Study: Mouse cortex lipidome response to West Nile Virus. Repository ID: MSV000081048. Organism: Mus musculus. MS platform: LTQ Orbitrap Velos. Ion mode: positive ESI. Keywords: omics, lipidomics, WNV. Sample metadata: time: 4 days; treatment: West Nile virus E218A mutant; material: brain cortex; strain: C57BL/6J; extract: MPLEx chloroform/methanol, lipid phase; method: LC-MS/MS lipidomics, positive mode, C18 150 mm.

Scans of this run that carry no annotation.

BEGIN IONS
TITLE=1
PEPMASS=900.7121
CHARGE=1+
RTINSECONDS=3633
891.6833 29
882.6649 100
864.7507 14
846.5503 12
844.5283 13
841.7510 28
840.7540 20
837.7316 40
813.6217 47
803.8622 12
802.6056 19
759.4407 89
715.6320 13
599.6960 11
592.1255 22
568.2572 14
528.1560 13
284.3080 13
END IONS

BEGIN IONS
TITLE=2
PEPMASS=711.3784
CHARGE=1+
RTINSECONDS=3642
694.4773 63
693.8113 17
692.6925 4
666.5480 31
665.5914 4
613.5806 2
591.6169 2
531.6814 2
530.5997 6
339.9414 25
337.2960 100
319.3395 22
END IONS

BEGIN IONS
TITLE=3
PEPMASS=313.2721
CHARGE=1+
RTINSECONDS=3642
313.2751 100
295.2077 2
257.2515 76
239.1793 75
221.2774 10
201.2241 2
165.1566 6
151.1446 7
139.1431 3
137.1311 12
125.0970 7
123.1457 18
111.1115 7
103.1251 2
97.1239 11
95.0812 22
85.1150 7
83.0780 18
END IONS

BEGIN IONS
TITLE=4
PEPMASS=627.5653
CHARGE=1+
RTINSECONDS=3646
609.5831 23
395.4431 3
387.3206 9
385.3522 11
371.2669 5
341.2904 100
315.2467 3
313.3272 6
311.2018 33
297.2835 7
293.2101 12
283.2976 3
269.1832 11
227.1505 3
213.1164 3
203.1576 4
END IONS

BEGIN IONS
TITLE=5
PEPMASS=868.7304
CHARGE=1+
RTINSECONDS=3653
810.7413 55
809.9967 4
793.3651 3
792.6910 100
648.6822 10
630.7439 11
184.0103 5
END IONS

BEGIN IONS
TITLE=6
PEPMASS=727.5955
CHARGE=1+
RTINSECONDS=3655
710.5420 28
709.6589 100
708.8707 37
685.4004 20
684.6427 62
683.5526 18
669.6716 23
667.5015 16
664.6023 30
629.5806 78
586.5988 90
580.5722 25
548.4865 16
547.6672 60
521.4697 14
487.3074 19
365.3683 39
164.0167 16
END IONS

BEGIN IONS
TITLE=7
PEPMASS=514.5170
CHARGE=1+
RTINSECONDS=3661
497.4517 57
478.8266 27
425.3513 63
406.4989 100
318.3382 40
297.3556 40
152.1670 37
END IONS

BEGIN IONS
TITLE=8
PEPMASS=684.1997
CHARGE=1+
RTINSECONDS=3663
475.0023 6
429.0882 35
418.9947 8
415.0349 3
400.9840 10
359.0279 100
355.0694 55
341.0172 52
299.0613 16
295.1028 3
285.0091 22
281.0507 10
239.0945 19
225.0426 31
223.0632 6
221.0840 36
167.0552 9
149.0446 30
END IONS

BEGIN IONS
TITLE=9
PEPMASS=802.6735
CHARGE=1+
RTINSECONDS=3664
789.9509 3
759.5253 10
738.2963 3
661.5413 8
612.5807 5
586.5700 5
578.0676 3
468.8174 3
374.0326 4
361.9049 3
341.6790 4
266.8781 3
184.0728 100
169.9413 3
164.0076 19
120.9657 15
111.8460 3
END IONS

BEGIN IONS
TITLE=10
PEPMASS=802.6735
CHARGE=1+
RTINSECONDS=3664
784.7150 12
766.7683 8
759.6365 83
758.4679 4
742.9249 8
679.8751 14
661.7561 72
660.7805 4
659.6726 6
640.6685 100
633.8146 5
623.6584 5
550.4683 3
536.2419 6
460.3711 5
410.3637 3
347.2836 3
184.0752 12
END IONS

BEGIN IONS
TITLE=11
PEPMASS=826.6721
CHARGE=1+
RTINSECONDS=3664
826.6631 100
184.0728 89
125.0002 2
END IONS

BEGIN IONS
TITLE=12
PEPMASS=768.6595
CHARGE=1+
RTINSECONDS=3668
606.6076 4
590.6129 5
588.5999 3
341.3594 3
284.2848 4
283.2818 12
282.2785 10
266.2744 30
265.2713 100
264.2680 100
254.2750 3
253.2713 12
252.2679 12
END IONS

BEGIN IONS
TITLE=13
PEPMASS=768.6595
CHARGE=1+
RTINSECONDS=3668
627.6571 2
606.6506 39
605.7089 11
604.7821 5
590.7449 10
589.7651 4
588.6456 100
587.6715 33
586.6249 15
576.6331 4
266.2251 12
265.2368 37
264.2348 34
END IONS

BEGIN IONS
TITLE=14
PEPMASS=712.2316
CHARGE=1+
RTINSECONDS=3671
696.7810 100
695.8878 45
694.9581 30
654.7415 19
593.6890 16
566.7404 46
474.4392 40
448.3637 24
440.4477 14
439.3284 52
430.3215 13
410.4748 17
392.3412 28
331.2013 14
313.2523 15
294.3450 74
213.0986 13
185.0796 22
END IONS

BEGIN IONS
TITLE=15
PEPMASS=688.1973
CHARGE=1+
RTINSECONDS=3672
363.0226 41
362.0244 39
361.0250 100
360.0277 32
359.0290 37
357.0659 25
345.0146 23
344.0142 21
343.0149 54
287.0058 38
285.0089 27
227.0384 33
225.0430 36
223.0799 34
221.0837 37
167.0551 23
151.0413 27
149.0447 74
END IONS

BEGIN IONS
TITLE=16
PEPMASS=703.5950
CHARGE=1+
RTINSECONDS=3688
686.6434 21
685.5703 100
684.6504 20
667.7526 7
605.8078 6
562.7755 12
517.5553 5
393.3815 6
392.3037 7
391.2970 50
390.3046 61
365.2869 62
364.2550 74
340.3622 19
339.2187 30
323.2576 5
314.3098 8
184.0513 19
END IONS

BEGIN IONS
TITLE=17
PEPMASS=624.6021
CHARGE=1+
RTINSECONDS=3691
607.4261 31
606.4471 92
599.7957 33
581.8532 39
500.4246 44
399.3675 24
358.4312 100
339.3184 36
338.3877 29
314.3251 24
302.8916 22
259.2734 21
229.1945 22
209.1009 22
205.9582 34
184.0494 22
177.1570 30
172.1638 25
END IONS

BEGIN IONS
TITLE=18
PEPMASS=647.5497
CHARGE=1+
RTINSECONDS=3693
629.6296 100
591.4738 7
555.5767 6
362.4150 10
361.3538 6
344.3087 9
343.3729 46
342.2838 57
341.3724 19
305.3598 6
288.2574 50
287.2729 36
271.2886 7
270.2428 13
269.2673 16
204.1099 5
203.2262 8
189.1614 8
END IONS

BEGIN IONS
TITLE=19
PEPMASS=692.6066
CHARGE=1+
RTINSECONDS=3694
675.6462 4
674.7026 100
647.6592 6
629.8349 2
620.7852 3
577.5099 3
341.4038 2
END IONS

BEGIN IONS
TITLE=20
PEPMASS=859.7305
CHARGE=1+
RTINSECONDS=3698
674.5190 15
652.5392 6
209.0021 7
207.9974 100
203.8511 3
186.0774 10
185.0766 18
184.0729 92
131.0855 4
124.9992 3
123.1168 4
120.9658 50
116.9906 3
110.0209 11
104.9921 5
95.0851 4
93.0701 3
91.0541 5
END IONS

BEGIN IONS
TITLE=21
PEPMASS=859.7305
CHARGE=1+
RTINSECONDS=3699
842.7097 9
841.6875 33
796.4438 6
772.4728 46
761.5537 39
675.7412 7
674.5789 100
673.8239 35
652.4231 8
621.5955 6
590.5879 9
574.3715 6
523.5151 6
507.3762 16
506.5300 15
467.5334 17
466.3196 29
207.9755 31
END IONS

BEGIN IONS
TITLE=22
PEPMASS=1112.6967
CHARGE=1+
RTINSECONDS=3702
1011.5789 3
955.5159 21
899.4536 63
843.3911 100
787.3297 54
731.2668 17
675.2065 4
END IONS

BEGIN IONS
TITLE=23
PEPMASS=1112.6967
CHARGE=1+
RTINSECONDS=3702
1067.6716 81
1012.5082 4
1011.5979 100
955.5873 41
899.5256 7
END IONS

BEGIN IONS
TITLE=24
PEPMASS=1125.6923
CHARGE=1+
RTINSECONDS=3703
1108.0179 14
1107.1304 5
1090.1853 3
1067.7332 40
1063.1422 2
1011.7195 100
957.0710 3
956.3221 4
955.5828 100
899.5457 34
843.4292 7
503.5526 2
499.2660 3
475.2650 3
332.1003 3
END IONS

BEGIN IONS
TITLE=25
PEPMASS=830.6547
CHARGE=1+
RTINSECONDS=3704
812.5181 5
794.9785 4
787.6659 100
772.7097 4
752.7378 4
707.7404 8
706.6171 3
693.5559 3
689.7856 7
688.4622 3
674.8136 4
649.7031 6
579.7107 3
537.5317 5
519.2786 3
507.0388 4
396.2610 4
184.0619 12
END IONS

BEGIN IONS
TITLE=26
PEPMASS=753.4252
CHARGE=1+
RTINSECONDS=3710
736.6744 4
735.6609 49
710.6497 43
709.9785 5
695.7247 8
694.7319 70
655.7262 14
612.7047 14
485.4552 4
413.2890 7
393.2923 88
392.3725 100
390.4463 19
389.3034 12
365.3610 23
364.3774 34
362.3358 19
361.3495 28
END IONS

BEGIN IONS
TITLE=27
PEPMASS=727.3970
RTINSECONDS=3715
711.0159 9
710.2904 100
708.7468 3
707.9955 5
629.8573 3
353.3251 60
352.3439 42
351.3038 87
342.0638 17
340.9487 10
339.9746 22
335.3558 13
END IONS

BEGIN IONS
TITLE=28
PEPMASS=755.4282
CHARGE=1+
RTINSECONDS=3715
738.6478 25
737.7368 16
736.6910 47
712.6257 7
711.6437 65
699.1229 5
697.6179 100
696.4847 24
695.4902 59
692.8118 6
691.8063 8
686.1439 11
679.7832 6
657.6135 18
631.7141 6
575.7424 12
573.4320 46
488.3023 5
END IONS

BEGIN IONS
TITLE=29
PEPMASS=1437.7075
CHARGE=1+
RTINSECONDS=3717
1420.2444 100
1410.1031 23
1406.2632 17
1394.9209 22
1378.1913 20
1377.4076 20
1297.1332 58
1034.9641 23
956.6964 17
831.7662 26
811.8295 32
810.4938 35
789.5564 31
787.3364 36
785.5958 26
783.6210 17
733.5937 26
670.6807 27
END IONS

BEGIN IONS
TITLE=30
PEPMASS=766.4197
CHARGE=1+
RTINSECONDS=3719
668.4745 14
625.5154 15
586.6020 3
339.2893 9
282.2794 7
264.2682 100
252.2678 10
203.1776 4
186.0782 4
184.0731 27
164.0082 10
146.9808 3
135.1161 4
133.1008 3
121.1009 5
120.9666 3
97.1009 3
95.0860 4
END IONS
